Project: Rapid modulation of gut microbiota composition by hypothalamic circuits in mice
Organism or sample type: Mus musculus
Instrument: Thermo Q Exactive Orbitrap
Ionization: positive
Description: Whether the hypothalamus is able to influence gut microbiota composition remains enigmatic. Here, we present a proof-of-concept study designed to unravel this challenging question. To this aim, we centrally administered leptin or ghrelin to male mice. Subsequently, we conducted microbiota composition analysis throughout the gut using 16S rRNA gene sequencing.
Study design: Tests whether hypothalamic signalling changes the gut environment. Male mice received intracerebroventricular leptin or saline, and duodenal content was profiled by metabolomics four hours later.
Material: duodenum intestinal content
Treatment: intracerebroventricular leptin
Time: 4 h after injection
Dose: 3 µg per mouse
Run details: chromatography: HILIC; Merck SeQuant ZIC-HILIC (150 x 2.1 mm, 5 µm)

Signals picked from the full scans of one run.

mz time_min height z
83.0603 0.16 5.0e7 -
81.0448 0.27 1.5e7 -
83.0603 0.59 5.5e7 -
81.0448 0.65 1.5e7 1
520.5085 0.92 7.9e6 1
99.0804 0.98 4.7e6 -
74.0600 1.03 8.0e6 -
84.0636 1.03 6.0e6 -
130.0862 1.03 3.8e6 -
151.0614 1.03 2.1e6 -
152.1069 1.15 3.7e7 -
81.0448 1.15 1.0e7 -
215.1388 1.15 2.1e6 1
201.1232 1.15 1.8e6 1
130.0862 1.20 7.3e6 1
593.3326 1.26 3.3e6 1
275.1420 1.31 1.7e7 1
595.3486 1.31 1.3e7 1
374.2102 1.31 3.8e6 -
261.1264 1.31 3.6e6 1
242.1384 1.37 2.0e6 -
216.1229 1.42 1.1e7 -
195.1226 1.42 4.6e6 -
212.1491 1.42 1.8e6 -
259.1108 1.48 1.5e7 -
226.1436 1.48 7.1e6 -
282.1181 1.48 4.6e6 -
342.2382 1.48 4.0e6 1
256.1752 1.48 2.7e6 -
356.2538 1.48 2.3e6 -
238.1435 1.48 2.3e6 -
382.2695 1.48 2.1e6 -
239.1485 1.48 1.9e6 -
482.3471 1.48 1.8e6 1
123.0552 1.53 7.9e8 1
219.0796 1.53 1.7e8 -
83.0603 1.53 6.1e7 1
124.0523 1.53 6.1e6 -
314.2069 1.58 2.3e6 -
263.1057 1.64 3.4e6 -
152.1069 1.64 1.7e6 -
220.1178 1.69 2.4e7 -
139.0501 1.69 3.0e6 -
187.1076 1.69 2.0e6 1
340.0844 1.69 1.8e6 1
427.2910 1.69 1.8e6 1
716.5662 1.75 2.1e6 1
83.0603 1.80 6.8e7 -
177.0657 1.86 2.4e6 -
373.2077 1.86 2.3e6 1
262.1646 1.86 2.2e6 -
203.1025 1.91 7.5e6 1
113.0345 1.91 2.8e6 -
330.2019 1.91 2.6e6 1
314.2070 1.97 2.0e6 1
300.1914 1.97 1.7e6 -
156.1019 2.02 3.4e6 1
249.0900 2.08 2.5e6 -
425.2390 2.08 2.4e6 1
534.2589 2.13 2.1e6 -
408.2926 2.13 2.0e6 1
83.0604 2.19 4.8e7 -
734.5769 2.24 1.9e6 1
274.1394 2.24 1.8e6 1
456.2810 2.30 1.9e6 1
231.1337 2.35 4.3e6 1
413.2753 2.35 1.8e6 1
345.1765 2.57 9.1e6 1
362.2029 2.57 1.8e6 1
81.0448 2.62 1.4e7 -
118.0684 2.62 7.1e6 1
170.0810 2.62 4.3e6 1
224.0834 2.62 3.3e6 1
483.3424 2.73 9.3e6 1
515.3146 2.73 7.2e6 1
150.0582 2.73 5.6e6 -
466.3158 2.73 5.2e6 1
498.2879 2.73 2.4e6 1
142.1226 2.79 9.6e6 1
162.0582 2.89 5.5e8 1
217.1180 2.89 4.2e6 1
163.0578 2.89 3.8e6 -
325.2115 2.89 1.9e6 1
330.2016 2.89 1.8e6 1
83.0603 2.95 8.0e7 1
326.3775 3.00 1.0e7 1
95.0603 3.00 6.4e6 -
332.3306 3.11 4.1e8 1
83.0603 3.11 9.2e7 1
360.3615 3.11 4.4e6 -
304.2995 3.16 8.5e8 1
81.0447 3.16 1.3e7 -
76.0735 3.16 2.1e6 -
61.0397 3.21 6.5e6 -
102.0654 3.21 2.0e6 -
531.3093 3.27 1.0e7 1
142.1226 3.27 4.4e6 -
298.3463 3.27 1.8e6 -
284.3307 3.32 2.5e7 1
238.0990 3.32 1.1e7 1
62.0368 3.32 3.0e6 -
61.0413 3.32 2.8e6 -
103.0694 3.32 2.0e6 -
144.9820 3.32 1.9e6 -
61.0399 3.37 1.4e8 1
118.0684 3.43 3.4e6 -
515.3144 3.43 2.5e6 1
151.0614 3.43 2.0e6 1
242.2838 3.48 5.3e6 1
423.1976 3.48 5.0e6 1
325.2269 3.48 4.5e6 1
228.2683 3.48 3.5e6 1
83.0603 3.54 6.4e7 -
214.2527 3.54 9.3e6 1
95.0603 3.54 6.7e6 1
81.0448 3.65 1.4e7 1
95.0603 3.65 6.1e6 -
148.0426 3.70 5.7e6 1
133.0607 3.70 3.6e6 -
144.9821 3.70 2.6e6 1
200.2371 3.75 1.8e6 1
130.1590 3.86 6.6e6 1
238.0990 3.92 5.2e6 1
190.1589 4.08 3.1e6 1
517.3304 4.19 1.8e7 1
500.3037 4.19 6.8e6 1
61.0399 4.19 2.1e6 -
178.1337 4.24 4.8e6 1
83.0603 4.40 7.0e7 -
268.1037 4.40 1.8e7 1
137.0453 4.40 1.4e7 1
139.0501 4.40 4.9e6 1
138.1276 4.40 3.5e6 -
531.3096 4.46 1.4e7 1
95.0603 4.46 6.3e6 -
344.3154 4.51 6.9e6 1
650.3211 4.51 2.3e6 1
137.0458 4.57 2.4e8 1
138.0428 4.57 3.5e6 1
636.3419 4.57 2.1e6 1
273.0838 4.62 6.9e6 1
61.0399 4.62 1.7e6 -
83.0603 4.67 6.5e7 -
81.0448 4.67 1.4e7 1
358.3311 4.78 7.0e6 1
189.0869 4.84 6.7e6 1
226.1435 4.95 6.4e6 1
144.9821 4.95 2.9e6 -
114.0662 4.95 2.9e6 -
162.0582 4.95 2.0e6 -
130.0862 4.95 1.9e6 -
377.1451 5.00 9.2e6 1
448.3417 5.11 1.8e7 1
153.0406 5.11 1.7e7 1
452.3728 5.11 4.3e6 1
454.3887 5.11 3.1e6 1
446.3258 5.11 2.2e6 1
426.3573 5.16 6.1e7 1
428.3734 5.16 1.6e7 1
342.2634 5.16 2.8e6 1
194.0671 5.16 2.3e6 1
424.3417 5.22 6.2e7 1
400.3417 5.22 4.5e7 1
422.3259 5.22 7.9e6 1
83.0603 5.27 9.3e7 1
398.3261 5.27 3.7e7 1
396.3105 5.27 3.2e7 1
382.2947 5.27 2.5e7 1
394.2948 5.27 1.7e7 1
386.3259 5.27 2.0e6 -
370.2948 5.33 5.4e7 1
372.3105 5.33 4.3e7 1
368.2792 5.33 3.9e7 1
81.0448 5.33 1.4e7 -
95.0603 5.33 6.7e6 -
392.2789 5.33 3.5e6 1
470.3469 5.33 1.7e6 -
366.2634 5.38 3.7e6 1
356.2791 5.38 3.1e6 1
344.2791 5.44 2.2e7 1
342.2635 5.44 1.6e7 1
438.3209 5.44 2.9e6 1
316.2478 5.49 5.0e6 -
114.0661 5.49 2.1e6 -
146.1174 5.55 5.8e6 -
182.1539 5.55 5.3e6 1
314.2321 5.55 4.7e6 -
386.2896 5.55 2.8e6 1
288.2165 5.65 6.3e6 -
384.2739 5.65 3.0e6 1
144.9821 5.65 2.0e6 -
456.3315 5.71 1.7e7 1
430.3159 5.71 1.5e7 1
358.2582 5.71 4.0e6 1
454.3158 5.76 4.1e6 1
83.0603 5.82 8.5e7 -
428.3003 5.82 8.1e6 1
402.2845 5.82 4.2e6 1
260.1853 5.87 4.7e6 1
128.1069 5.98 4.3e6 1
